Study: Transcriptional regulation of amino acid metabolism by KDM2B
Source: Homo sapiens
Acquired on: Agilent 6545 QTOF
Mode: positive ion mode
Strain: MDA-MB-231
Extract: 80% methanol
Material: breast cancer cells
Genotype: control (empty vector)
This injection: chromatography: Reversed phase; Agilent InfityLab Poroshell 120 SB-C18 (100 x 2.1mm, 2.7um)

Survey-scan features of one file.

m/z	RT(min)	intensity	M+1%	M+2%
631.865	1.07	1.1e6	-	-
665.860	1.07	1.0e6	-	-
256.961	1.07	9.6e5	-	-
696.845	1.07	9.2e5	-	-
600.283	1.07	7.9e5	-	-
521.896	1.07	6.1e5	-	-
835.827	1.07	5.8e5	-	-
590.385	1.07	5.4e5	-	-
542.892	1.07	4.9e5	-	-
345.333	1.07	3.6e5	-	-
327.051	1.07	3.6e5	-	-
720.844	1.07	2.5e5	-	-
259.063	1.07	2.4e5	-	-
259.248	1.07	1.6e5	-	-
718.835	1.08	1.6e6	-	-
406.948	1.08	9.1e5	-	-
567.389	1.08	7.1e5	-	-
474.936	1.08	6.6e5	-	-
191.076	1.08	5.6e5	-	-
193.131	1.09	1.6e6	-	-
218.186	1.09	1.1e6	-	-
441.297	1.09	6.4e5	-	-
185.042	1.09	5.6e5	-	-
275.244	1.09	5.0e5	-	-
115.037	1.09	4.3e5	-	-
293.150	1.09	3.7e5	-	-
236.071	1.09	3.1e5	-	-
251.160	1.10	1.6e6	-	-
160.181	1.10	5.5e5	-	-
302.829	1.12	1.5e6	-	-
124.937	1.12	1.2e6	-	-
234.893	1.12	1.1e6	-	-
274.042	1.12	1.1e6	-	-
304.826	1.12	8.2e5	-	-
246.867	1.12	7.6e5	-	-
144.952	1.12	7.0e5	-	-
182.902	1.12	6.6e5	-	-
166.934	1.12	5.6e5	-	-
152.031	1.12	4.8e5	-	-
124.037	1.12	2.2e5	-	-
347.995	1.12	2.1e5	-	-
298.818	1.13	1.6e6	-	-
202.903	1.13	1.1e6	-	-
526.703	1.13	9.1e5	-	-
169.986	1.13	8.2e5	-	-
656.621	1.13	7.7e5	-	-
326.014	1.13	4.1e5	-	-
682.498	1.17	3.3e5	-	-
627.567	1.17	2.9e5	-	-
619.581	1.17	2.3e5	-	-
680.500	1.17	2.2e5	-	-
650.563	1.17	1.7e5	-	-
616.597	1.18	1.4e6	-	-
156.877	1.18	1.1e6	-	-
504.627	1.18	8.4e5	-	-
562.586	1.18	6.3e5	-	-
742.542	1.18	6.2e5	-	-
89.108	1.18	5.7e5	-	-
676.552	1.18	5.6e5	-	-
734.512	1.18	5.2e5	-	-
792.470	1.18	5.0e5	-	-
100.917	1.18	4.8e5	-	-
358.773	1.18	4.3e5	-	-
528.655	1.18	3.5e5	-	-
678.550	1.18	3.3e5	-	-
704.529	1.18	3.0e5	-	-
346.727	1.18	2.8e5	-	-
788.475	1.18	2.8e5	-	-
806.445	1.18	2.8e5	-	-
810.441	1.18	2.7e5	-	-
864.425	1.18	2.6e5	-	-
476.688	1.18	2.4e5	-	-
172.851	1.18	2.3e5	-	-
228.813	1.18	2.2e5	-	-
230.810	1.18	2.0e5	-	-
766.476	1.18	1.9e5	-	-
566.671	1.19	1.6e6	-	-
510.709	1.19	1.6e6	-	-
290.876	1.19	1.6e6	-	-
496.686	1.19	1.5e6	-	-
336.833	1.19	1.5e6	-	-
502.676	1.19	1.5e6	-	-
560.636	1.19	1.5e6	-	-
516.675	1.19	1.5e6	-	-
406.792	1.19	1.3e6	-	-
193.131	1.19	1.2e6	-	-
234.893	1.19	1.1e6	-	-
472.694	1.19	1.1e6	-	-
524.708	1.19	1.1e6	-	-
356.776	1.19	1.1e6	-	-
466.748	1.19	1.1e6	-	-
354.779	1.19	1.1e6	-	-
414.735	1.19	1.1e6	-	-
464.751	1.19	1.0e6	-	-
618.596	1.19	9.2e5	-	-
522.710	1.19	8.5e5	-	-
674.558	1.19	8.5e5	-	-
614.601	1.19	8.5e5	-	-
474.691	1.19	8.4e5	-	-
554.645	1.19	8.2e5	-	-
114.893	1.19	7.9e5	-	-
470.697	1.19	7.7e5	-	-
526.703	1.19	7.3e5	-	-
244.870	1.19	6.9e5	-	-
684.584	1.19	6.9e5	-	-
416.731	1.19	6.6e5	-	-
532.649	1.19	6.2e5	-	-
732.515	1.19	6.0e5	-	-
106.951	1.19	5.9e5	-	-
410.767	1.19	5.8e5	-	-
672.560	1.19	5.8e5	-	-
288.768	1.19	5.7e5	-	-
251.159	1.19	5.7e5	-	-
686.582	1.19	5.5e5	-	-
302.829	1.19	5.3e5	-	-
744.543	1.19	4.9e5	-	-
588.610	1.19	4.9e5	-	-
590.606	1.19	4.8e5	-	-
646.571	1.19	4.7e5	-	-
580.669	1.19	4.1e5	-	-
304.826	1.19	3.8e5	-	-
286.771	1.19	3.4e5	-	-
736.509	1.19	3.4e5	-	-
286.907	1.19	3.3e5	-	-
648.567	1.19	3.3e5	-	-
364.808	1.19	3.2e5	-	-
462.644	1.19	3.1e5	-	-
306.850	1.19	3.1e5	-	-
404.686	1.19	3.0e5	-	-
596.664	1.19	2.9e5	-	-
670.563	1.19	2.9e5	-	-
764.484	1.19	2.6e5	-	-
246.867	1.19	2.5e5	-	-
225.204	1.19	2.5e5	-	-
748.509	1.19	2.1e5	-	-
550.607	1.21	1.6e6	-	-
266.010	1.21	1.6e6	-	-
447.837	1.21	1.5e6	-	-
606.568	1.21	1.5e6	-	-
608.566	1.21	1.5e6	-	-
338.050	1.21	1.4e6	-	-
574.635	1.21	1.4e6	-	-
157.170	1.21	1.3e6	-	-
572.637	1.21	1.3e6	-	-
604.570	1.21	1.2e6	-	-
486.656	1.21	1.2e6	-	-
506.625	1.21	1.1e6	-	-
296.065	1.21	1.1e6	-	-
782.439	1.21	1.1e6	-	-
366.913	1.21	1.1e6	-	-
505.796	1.21	1.0e6	-	-
512.681	1.21	1.0e6	-	-
780.445	1.21	1.0e6	-	-
632.593	1.21	9.7e5	-	-
364.915	1.21	9.7e5	-	-
186.911	1.21	9.2e5	-	-
225.034	1.21	8.7e5	-	-
630.595	1.21	8.7e5	-	-
124.037	1.21	8.4e5	-	-
784.436	1.21	8.3e5	-	-
564.585	1.21	8.2e5	-	-
271.039	1.21	7.6e5	-	-
664.527	1.21	7.6e5	-	-
403.909	1.21	7.3e5	-	-
690.554	1.21	7.3e5	-	-
622.543	1.21	7.0e5	-	-
424.870	1.21	6.9e5	-	-
530.652	1.21	6.8e5	-	-
666.525	1.21	6.7e5	-	-
197.100	1.21	6.5e5	-	-
422.874	1.21	6.2e5	-	-
563.756	1.21	6.1e5	-	-
401.913	1.21	5.9e5	-	-
570.639	1.21	5.8e5	-	-
612.604	1.21	5.7e5	-	-
503.798	1.21	5.6e5	-	-
340.047	1.21	5.2e5	-	-
624.541	1.21	5.1e5	-	-
544.615	1.21	4.9e5	-	-
692.549	1.21	4.7e5	-	-
800.414	1.21	4.5e5	-	-
668.520	1.21	4.3e5	-	-
706.525	1.21	4.0e5	-	-
540.789	1.21	3.4e5	-	-
708.521	1.21	3.0e5	-	-
726.480	1.21	2.4e5	-	-
858.417	1.21	2.2e5	-	-
387.881	1.22	1.6e6	-	-
218.186	1.22	1.6e6	-	-
378.925	1.22	1.5e6	41	-
205.068	1.22	1.3e6	-	-
189.134	1.22	1.2e6	-	-
287.938	1.22	1.1e6	-	-
445.839	1.22	1.1e6	-	-
308.954	1.22	1.0e6	-	-
494.841	1.22	9.8e5	-	-
250.995	1.22	9.0e5	-	-
124.937	1.22	7.8e5	-	-
381.927	1.22	7.7e5	-	-
229.980	1.22	7.0e5	-	-
